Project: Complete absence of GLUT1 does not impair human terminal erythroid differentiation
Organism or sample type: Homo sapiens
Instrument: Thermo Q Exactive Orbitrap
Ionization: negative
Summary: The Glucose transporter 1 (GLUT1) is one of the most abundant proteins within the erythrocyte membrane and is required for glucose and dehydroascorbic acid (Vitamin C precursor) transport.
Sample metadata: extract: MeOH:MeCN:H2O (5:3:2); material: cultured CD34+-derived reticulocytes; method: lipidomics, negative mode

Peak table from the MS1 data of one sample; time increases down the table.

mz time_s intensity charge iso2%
305.216 129 1.3e5 1 -
608.357 129 8.4e4 - -
388.158 129 6.2e4 - -
455.338 129 4.0e4 - -
288.182 129 2.1e4 - -
381.262 129 1.9e4 - -
145.049 129 1.8e4 - -
221.082 129 1.6e4 - -
437.208 129 1.6e4 - -
198.077 129 1.5e4 - -
231.143 129 1.5e4 - -
149.060 129 1.2e4 - -
249.186 130 1.3e5 - -
237.113 130 8.8e4 - -
261.150 130 4.4e4 - -
717.331 130 4.2e4 - -
552.294 130 3.1e4 - -
571.289 130 2.0e5 1 -
549.344 130 1.0e5 1 -
431.316 130 5.1e4 - -
368.148 130 5.0e4 - -
653.370 130 4.7e4 - -
496.268 130 4.2e4 - -
384.143 130 4.2e4 - -
408.252 130 3.2e4 - -
809.390 130 2.8e4 - -
734.390 130 2.1e4 - -
376.307 130 1.8e4 - -
146.024 130 1.6e4 - -
237.974 130 1.6e4 - -
257.150 130 1.6e4 - -
187.009 130 1.4e4 - -
664.066 131 1.4e5 1 -
479.302 131 1.2e5 1 -
722.407 131 8.9e4 - -
625.375 131 5.5e4 - -
612.339 131 4.0e4 1 -
803.072 131 3.5e4 1 -
593.027 131 3.4e4 - -
571.327 131 3.0e4 - -
269.140 131 2.1e4 - -
403.195 131 1.8e4 - -
174.933 131 1.8e4 - -
181.086 131 1.2e4 - -
566.310 131 1.5e5 1 -
552.331 131 4.5e4 - -
573.344 131 4.0e4 - -
507.296 131 3.1e4 - -
495.180 131 2.6e4 - -
494.182 131 2.1e4 - -
138.018 131 2.0e4 - -
390.241 131 1.6e4 - -
142.050 131 1.3e4 - -
238.948 131 1.1e4 - -
624.316 132 9.1e4 1 -
613.033 132 6.1e4 - -
265.181 132 3.2e4 - -
598.288 132 2.9e4 - -
460.211 132 2.9e4 - -
894.157 132 1.6e4 - -
279.233 132 1.8e5 1 -
533.289 132 1.6e5 1 -
460.245 132 1.0e5 1 -
732.397 132 7.1e4 - -
615.296 132 6.5e4 - -
585.344 132 5.4e4 - -
220.146 132 4.4e4 - -
463.219 132 3.9e4 - -
470.225 132 2.8e4 - -
441.237 132 2.4e4 - -
226.189 132 2.2e4 - -
576.295 132 2.2e4 - -
757.490 132 1.9e4 - -
273.135 132 1.6e4 - -
167.070 132 1.3e4 - -
450.263 133 1.6e5 1 -
553.317 133 1.3e5 1 -
621.304 133 1.2e5 1 -
941.457 133 7.6e4 1 -
341.161 133 3.6e4 - -
276.161 133 3.0e4 - -
476.220 133 2.0e4 - -
608.321 133 1.7e4 - -
241.108 133 1.6e4 - -
257.139 133 1.4e4 - -
467.286 133 1.4e4 - -
144.110 133 1.2e4 - -
597.305 133 1.6e5 1 -
713.352 133 1.1e5 1 -
483.273 133 5.9e4 - -
373.045 133 4.7e4 - -
150.008 133 2.9e4 - -
141.053 133 1.2e4 - -
217.108 133 1.1e4 - -
557.289 134 1.8e5 1 -
225.186 134 1.5e5 - -
522.283 134 8.5e4 1 -
234.150 134 5.6e4 - -
683.323 134 5.2e4 1 -
166.039 134 4.1e4 - -
652.347 134 3.9e4 - -
323.259 134 3.3e4 - -
295.155 134 2.3e4 - -
575.341 134 1.9e4 - -
1117.211 134 1.5e4 - -
213.113 134 1.4e4 - -
1176.179 134 1.3e4 - -
307.195 134 1.2e5 - -
619.349 134 8.7e4 - -
291.197 134 8.2e4 - -
639.263 134 7.8e4 1 -
275.202 134 7.3e4 - -
603.336 134 7.3e4 - -
699.321 134 5.6e4 1 -
592.326 134 4.2e4 - -
590.292 134 1.8e4 - -
347.259 134 1.8e4 - -
215.165 134 1.5e4 - -
1109.722 134 1.5e4 - -
509.327 135 6.7e4 - -
313.275 135 5.8e4 - -
481.296 135 5.5e4 - -
420.179 135 2.9e4 - -
235.134 135 2.3e4 - -
242.005 135 1.6e4 - -
210.124 135 1.3e4 - -
424.177 135 6.8e4 - -
303.233 135 6.3e4 - -
768.448 135 5.5e4 - -
582.280 135 5.4e4 - -
409.236 135 4.4e4 - -
355.286 135 3.7e4 - -
581.288 135 2.8e4 2 -
622.336 135 2.1e4 - -
585.256 135 2.0e4 - -
139.006 135 1.3e4 - -
425.258 136 1.2e5 - -
504.309 136 1.1e5 - -
285.244 136 1.1e5 1 -
606.342 136 9.2e4 1 -
469.284 136 6.6e4 - -
429.286 136 5.7e4 - -
421.203 136 5.6e4 - -
620.321 136 5.0e4 - -
136.056 136 5.0e4 - -
513.309 136 3.9e4 - -
380.148 136 3.9e4 - -
911.446 136 2.9e4 - -
396.143 136 2.9e4 - -
557.334 136 2.3e4 - -
267.233 136 2.0e4 - -
183.011 136 1.8e4 - -
183.077 136 1.3e4 - -
653.302 136 1.1e5 1 -
808.426 136 6.4e4 1 -
340.116 136 4.4e4 - -
863.389 136 3.6e4 - -
445.296 136 3.2e4 - -
981.489 136 3.1e4 - -
168.988 136 1.9e4 - -
299.026 136 1.9e4 - -
766.403 136 1.5e5 1 -
587.359 136 1.4e5 1 -
417.211 136 9.2e4 1 -
650.355 136 8.7e4 1 -
703.407 136 8.4e4 - -
552.273 136 8.0e4 - -
925.462 136 6.5e4 1 -
594.342 136 5.9e4 - -
319.231 136 5.3e4 - -
309.171 136 3.9e4 - -
465.322 136 3.7e4 - -
265.181 136 3.4e4 - -
806.410 136 3.4e4 - -
431.316 136 3.1e4 - -
462.228 136 3.0e4 - -
455.338 136 2.6e4 - -
550.315 136 2.6e4 - -
571.328 136 2.1e4 - -
267.197 136 1.3e4 - -
572.337 137 7.1e4 1 -
585.305 137 4.3e4 - -
660.338 137 4.1e4 - -
787.467 137 3.4e4 - -
609.058 137 2.3e4 - -
691.406 137 2.2e4 - -
185.910 137 1.5e4 - -
559.304 137 1.5e5 1 -
200.858 137 8.3e4 - -
321.220 137 4.9e4 - -
822.441 137 2.7e4 - -
462.261 137 1.6e4 - -
476.278 138 2.0e5 1 -
1093.614 138 1.3e5 1 27
568.982 138 9.1e4 - -
355.089 138 5.4e4 - -
790.416 138 5.1e4 - -
629.003 138 5.0e4 - -
953.493 138 4.4e4 - -
266.103 138 3.1e4 - -
648.353 138 2.9e4 - -
357.192 138 2.7e4 - -
201.858 138 2.2e4 - -
339.290 139 1.3e5 1 -
666.363 139 1.0e5 1 -
629.370 139 1.0e5 - -
458.349 139 7.3e4 - -
743.381 139 6.3e4 - -
524.336 139 5.7e4 - -
525.341 139 4.1e4 1 -
752.399 139 3.7e4 - -
628.362 139 3.3e4 - -
566.346 139 3.2e4 - -
792.430 139 3.0e4 - -
764.435 139 2.9e4 - -
435.251 139 2.8e4 - -
299.044 139 1.5e4 - -
555.332 139 8.9e4 - -
734.389 139 5.8e4 1 -
237.113 139 4.0e4 - -
763.427 139 3.0e4 - -
227.108 139 2.1e4 - -
794.446 139 2.1e4 - -
764.399 139 2.1e4 - -
615.356 139 1.9e4 - -
778.415 139 1.9e4 - -
283.191 139 1.4e4 - -
257.139 139 1.3e4 - -
664.420 140 1.5e5 1 -
535.304 140 7.1e4 1 -
537.323 140 6.7e4 1 -
351.221 140 6.7e4 - -
740.436 140 6.5e4 1 -
722.389 140 3.7e4 - -
404.257 140 3.3e4 - -
393.264 140 2.8e4 - -
411.239 140 2.2e4 - -
696.374 140 1.6e5 1 -
747.433 140 7.5e4 1 -
710.464 140 7.4e4 1 -
386.328 140 5.6e4 - -
682.357 140 4.8e4 - -
712.368 140 4.7e4 - -
353.306 140 2.6e4 - -
450.262 140 2.3e4 - -
709.414 140 2.3e4 - -
720.446 140 2.2e4 - -
294.179 140 2.0e4 - -
225.149 140 1.4e4 - -
257.176 140 1.3e4 - -
726.384 140 4.2e4 - -
447.312 140 3.9e4 - -
694.357 140 3.6e4 - -
510.331 140 2.5e4 - -
457.365 141 1.2e5 1 -
554.289 141 1.1e5 - -
724.405 141 4.9e4 - -
523.343 141 4.7e4 - -
661.346 141 4.4e4 - -
311.202 141 4.2e4 - -
785.410 141 4.0e4 - -
640.383 141 3.8e4 - -
776.437 141 3.7e4 - -
818.437 141 2.7e4 - -
402.359 141 2.7e4 - -
613.338 141 2.4e4 - -
762.420 141 2.4e4 - -
215.128 141 2.1e4 - -
150.055 141 1.6e4 - -
636.350 142 1.9e5 1 -
710.389 142 1.8e5 1 13
444.406 142 1.3e5 1 -
678.363 142 1.3e5 1 -
540.330 142 1.2e5 - -
530.303 142 7.9e4 - -
353.216 142 7.6e4 - -
691.407 142 7.6e4 1 -
251.202 142 7.4e4 - -
729.422 142 6.0e4 - -
754.402 142 5.2e4 - -
871.527 142 4.8e4 - -
513.307 142 3.6e4 - -
267.233 142 1.7e4 - -
301.166 142 1.6e5 - -
622.372 142 6.2e4 - -
392.257 142 4.9e4 - -
277.127 142 4.0e4 - -
704.378 142 3.8e4 1 -
270.252 142 2.8e4 - -
439.274 142 2.8e4 - -
183.004 142 2.1e4 - -
771.444 143 1.3e5 1 19
685.357 143 1.3e5 1 -
711.447 143 1.0e5 1 -
732.397 143 1.0e5 - -
627.391 143 8.3e4 - -
736.441 143 7.2e4 - -
738.420 143 6.0e4 - -
720.408 143 5.0e4 - -
626.331 143 4.9e4 - -
369.301 143 4.8e4 - -
327.290 143 3.1e4 - -
688.384 143 2.3e4 - -
131.070 143 2.3e4 - -
479.284 143 1.7e5 - -
636.388 143 1.5e5 1 -
502.294 143 1.2e5 1 -
616.313 143 9.8e4 - -
536.299 143 9.4e4 - -
406.273 143 6.5e4 - -
585.364 143 5.1e4 - -
716.375 143 3.7e4 - -
648.421 143 3.4e4 - -
155.107 143 1.9e4 - -
243.160 143 1.9e4 - -
837.516 144 1.4e5 1 -
638.368 144 1.4e5 1 -
697.357 144 1.2e5 - -
552.332 144 1.2e5 - -
301.217 144 8.9e4 - -
706.393 144 6.9e4 - -
668.378 144 6.3e4 - -
555.291 144 4.7e4 - -
680.378 145 1.8e5 1 -
566.347 145 1.0e5 - -
317.179 145 9.0e4 - -
656.346 145 8.7e4 - -
596.358 145 4.6e4 - -
258.901 145 4.1e4 - -
780.467 145 4.0e4 - -
560.297 145 3.7e4 - -
689.388 145 3.4e4 - -
755.401 145 3.3e4 - -
180.102 145 3.0e4 - -
672.389 145 2.3e4 - -
726.456 146 1.5e5 1 -
467.265 146 1.4e5 - -
609.380 146 1.4e5 - -
723.389 146 8.5e4 1 -
718.394 146 7.7e4 1 -
706.419 146 5.8e4 - -
702.398 146 2.5e4 - -
481.332 146 1.7e5 1 -
696.410 146 1.2e5 - -
648.352 146 1.2e5 1 -
766.402 146 1.1e5 1 -
630.378 146 1.1e5 1 -
633.321 146 9.8e4 - -
703.406 146 7.5e4 - -
511.304 146 6.2e4 - -
443.302 146 5.7e4 - -
620.358 146 4.0e4 - -
220.146 146 3.1e4 - -
173.081 146 2.2e4 - -
675.187 146 2.0e4 - -
653.407 147 1.9e5 1 -
407.317 147 1.4e5 - -
419.280 147 1.2e5 - -
725.388 147 1.1e5 1 -
680.414 147 7.8e4 1 -
662.367 147 7.1e4 - -
696.445 147 6.7e4 - -
666.399 147 6.4e4 - -
198.113 147 2.3e4 - -
576.331 148 1.8e5 1 -
664.420 148 1.0e5 1 -
465.337 148 8.0e4 - -
664.347 148 7.0e4 - -
480.298 148 6.0e4 - -
191.107 148 5.2e4 - -
421.296 148 4.9e4 - -
694.394 148 4.0e4 - -
241.056 148 3.0e4 - -
646.373 148 2.7e4 - -
265.217 148 2.3e4 - -
186.113 148 2.2e4 - -
197.129 148 2.2e4 - -
1121.646 148 1.2e5 1 33
441.195 148 1.2e5 - -
624.388 148 1.1e5 - -
522.202 148 1.1e5 - -
685.396 148 8.6e4 1 -
803.495 148 7.5e4 - -
564.331 148 7.3e4 - -
738.495 148 6.0e4 - -
710.425 148 5.2e4 - -
748.392 148 4.4e4 - -
655.385 148 4.3e4 - -
662.404 148 4.0e4 1 -
464.314 148 3.5e4 - -
590.347 148 3.1e4 - -
231.135 148 1.8e4 - -
241.144 148 1.6e4 - -
1065.652 148 1.5e5 1 -
836.481 148 1.4e5 1 -
437.267 148 1.2e5 - -
597.343 148 9.0e4 1 -
634.373 148 8.3e4 1 -
466.328 148 8.2e4 - -
449.254 148 7.8e4 - -
